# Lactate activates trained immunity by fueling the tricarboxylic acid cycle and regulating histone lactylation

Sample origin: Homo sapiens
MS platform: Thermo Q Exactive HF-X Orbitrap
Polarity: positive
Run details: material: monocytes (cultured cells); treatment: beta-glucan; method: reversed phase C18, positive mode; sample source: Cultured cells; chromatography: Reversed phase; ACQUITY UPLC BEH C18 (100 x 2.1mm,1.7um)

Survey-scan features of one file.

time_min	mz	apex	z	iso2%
12.86	159.9822	6.2e5	-	-
12.86	128.9639	5.3e5	-	-
12.86	125.9616	5.2e5	-	-
12.88	118.0862	1.1e6	-	-
12.88	91.0390	1.0e6	-	-
12.88	85.9454	6.3e5	-	-
12.88	153.0702	4.7e5	-	-
12.88	131.9507	4.5e5	-	-
12.89	104.9634	5.0e6	1	-
12.89	139.0546	1.4e6	1	8
12.89	149.0026	1.3e6	-	-
12.89	131.9299	1.1e6	-	-
12.89	121.0076	1.1e6	-	-
12.92	149.9974	3.9e6	1	-
12.92	119.9868	2.8e6	1	-
12.92	117.9712	1.7e6	1	-
12.92	102.9477	1.7e6	1	-
12.92	107.0283	9.1e5	-	-
12.92	93.0127	5.8e5	-	-
12.94	149.9610	3.4e6	-	-
12.94	125.0390	2.0e6	1	19
12.94	119.9505	9.9e5	-	-
12.94	118.9427	9.0e5	1	-
12.94	72.9371	8.1e5	1	-
12.94	103.9555	5.2e5	1	17
12.96	90.9477	1.1e6	1	-
12.98	104.9634	3.8e6	-	-
12.98	131.9506	3.3e6	-	-
12.98	113.9637	2.5e6	-	-
12.98	117.9348	5.5e5	1	5
13.01	125.0389	1.6e6	-	-
13.01	133.9659	5.0e5	-	-
13.03	131.9505	3.1e6	-	-
13.03	104.9633	2.9e6	-	-
13.03	105.9348	7.3e5	1	-
13.03	89.9399	6.2e5	1	4
13.09	149.9609	4.0e6	1	1
13.09	113.9637	2.2e6	-	-
13.09	128.9508	8.6e5	-	-
13.09	114.0662	5.6e5	-	-
13.14	131.9504	2.2e6	-	-
13.46	149.9609	2.7e6	-	-
13.55	114.0662	5.6e5	-	-
13.55	145.0495	4.6e5	-	-
13.61	128.9507	2.0e6	-	-
13.61	118.0862	6.0e5	-	-
13.69	128.9507	2.2e6	-	-
13.72	113.9637	1.2e6	-	-
13.78	114.0662	5.4e5	-	-
13.84	128.9507	2.1e6	-	-
13.93	118.0862	6.6e5	-	-
14.05	118.0862	6.5e5	-	-
14.05	114.0662	5.3e5	-	-
14.08	113.9637	9.3e5	-	-
14.45	113.9636	7.5e5	-	-
14.45	118.0861	6.5e5	-	-
14.54	128.9506	1.8e6	-	-
14.57	149.9608	1.0e6	-	-
14.63	88.0756	5.7e5	-	-
14.91	88.0756	9.6e5	-	-
